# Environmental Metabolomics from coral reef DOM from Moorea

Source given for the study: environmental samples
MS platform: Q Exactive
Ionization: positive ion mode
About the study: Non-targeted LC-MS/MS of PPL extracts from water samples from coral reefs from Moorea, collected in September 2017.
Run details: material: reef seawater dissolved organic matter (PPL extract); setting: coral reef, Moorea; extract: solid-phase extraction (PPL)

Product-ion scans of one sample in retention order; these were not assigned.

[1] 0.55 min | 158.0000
>30%: 97.008 / 106.992 / 125.003
<10%: 78.997 / 88.953 / 111.968 / 129.979 / 148.018

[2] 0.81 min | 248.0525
>30%: 127.033
10-30%: 248.053
<10%: 139.032

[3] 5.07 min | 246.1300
>30%: 137.060 / 179.071 / 211.097
<10%: 151.076 / 169.086 / 197.081

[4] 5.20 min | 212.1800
>30%: 152.144 / 170.154 / 212.176

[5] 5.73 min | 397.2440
>30%: 81.070 / 89.060 / 109.065 / 115.076 / 127.076 / 133.086 / 157.101 / 159.117 / 199.113 / 213.092 / 215.108 / 217.086 / 231.101 / 241.123 / 245.117 / 255.139 / 259.133 / 273.113 / 283.133 / 287.129 / 301.108 / 301.144 / 315.160 / 319.123 / 319.156 / 329.139 / 365.127 / 397.247

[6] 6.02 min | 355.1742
>30%: 355.173
10-30%: 161.096 / 203.107 / 217.086 / 231.103 / 231.139 / 259.133 / 277.108 / 338.165
<10%: 93.070 / 101.060 / 119.086 / 131.086 / 145.102 / 159.117 / 173.096 / 175.076 / 175.112 / 189.091 / 192.066 / 199.112 / 217.123 / 245.080 / 249.112 / 259.097 / 277.140 / 319.154 / 337.164

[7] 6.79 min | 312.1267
>30%: 79.055 / 81.070 / 91.054 / 93.070 / 95.086 / 97.011 / 105.070 / 107.086 / 119.086 / 123.027 / 133.102 / 140.017 / 141.001 / 145.102 / 152.017 / 177.074 / 192.101 / 217.123 / 231.138 / 235.133 / 249.148 / 263.128 / 266.122 / 277.144 / 280.120 / 280.150 / 295.154 / 312.126

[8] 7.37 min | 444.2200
>30%: 229.123 / 243.138 / 247.097 / 257.118 / 271.133 / 275.128 / 289.107 / 289.143 / 299.127 / 303.123 / 303.159 / 317.139 / 331.154 / 335.149 / 345.134 / 349.128 / 349.165 / 359.149 / 363.144 / 367.134 / 367.179 / 377.160 / 381.197 / 395.123 / 395.174 / 409.147 / 409.194 / 444.216

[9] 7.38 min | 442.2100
>30%: 97.065 / 117.055 / 227.108 / 241.123 / 245.118 / 269.118 / 287.128 / 297.112 / 301.144 / 305.139 / 315.123 / 315.159 / 319.154 / 329.139 / 329.175 / 333.133 / 347.149 / 347.187 / 361.165 / 365.160 / 375.144 / 375.182 / 379.175 / 389.201 / 393.153 / 407.166 / 424.285 / 442.212

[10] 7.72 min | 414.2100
>30%: 81.070 / 93.070 / 95.086 / 101.060 / 105.070 / 107.086 / 109.065 / 131.071 / 165.091 / 227.108 / 241.124 / 245.117 / 259.133 / 273.149 / 287.128 / 301.144 / 305.139 / 319.155 / 322.238 / 329.138 / 333.134 / 333.171 / 337.166 / 347.149 / 365.160 / 379.175 / 396.275 / 397.188

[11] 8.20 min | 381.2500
>30%: 79.055 / 81.070 / 87.081 / 93.070 / 95.086 / 105.070 / 107.086 / 119.086 / 121.065 / 121.101 / 123.081 / 131.086 / 133.101 / 145.101 / 147.081 / 175.112 / 177.128 / 201.091 / 201.128 / 229.123 / 243.139 / 257.118 / 271.133 / 289.144 / 295.193 / 303.159 / 331.155 / 349.168

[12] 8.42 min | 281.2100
>30%: 175.112 / 281.210
10-30%: 79.055 / 81.070 / 85.101 / 91.054 / 93.070 / 95.086 / 105.070 / 107.086 / 111.081 / 113.096 / 119.086 / 133.101 / 137.060 / 143.071 / 147.081 / 147.117 / 151.112 / 161.096 / 165.128 / 189.092 / 189.128 / 203.107 / 217.123 / 221.117 / 249.149 / 249.185

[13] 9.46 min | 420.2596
>30%: 81.070 / 83.049 / 91.054 / 93.070 / 95.086 / 97.065 / 105.070 / 107.086 / 109.065 / 109.101 / 111.044 / 119.086 / 121.102 / 123.081 / 131.086 / 133.101 / 135.081 / 137.060 / 137.097 / 145.101 / 147.117 / 151.112 / 161.096 / 175.112 / 221.153 / 271.169 / 388.254 / 420.256

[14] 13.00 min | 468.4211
>30%: 81.070 / 84.081 / 95.086 / 109.101 / 152.144
10-30%: 93.070 / 107.086 / 121.101 / 123.117 / 126.092 / 131.086 / 135.117 / 147.118 / 149.133 / 220.207 / 342.316 / 410.379
<10%: 79.055 / 83.086 / 96.081 / 105.070 / 108.081 / 119.086 / 133.102 / 137.133 / 159.118 / 173.133 / 450.409
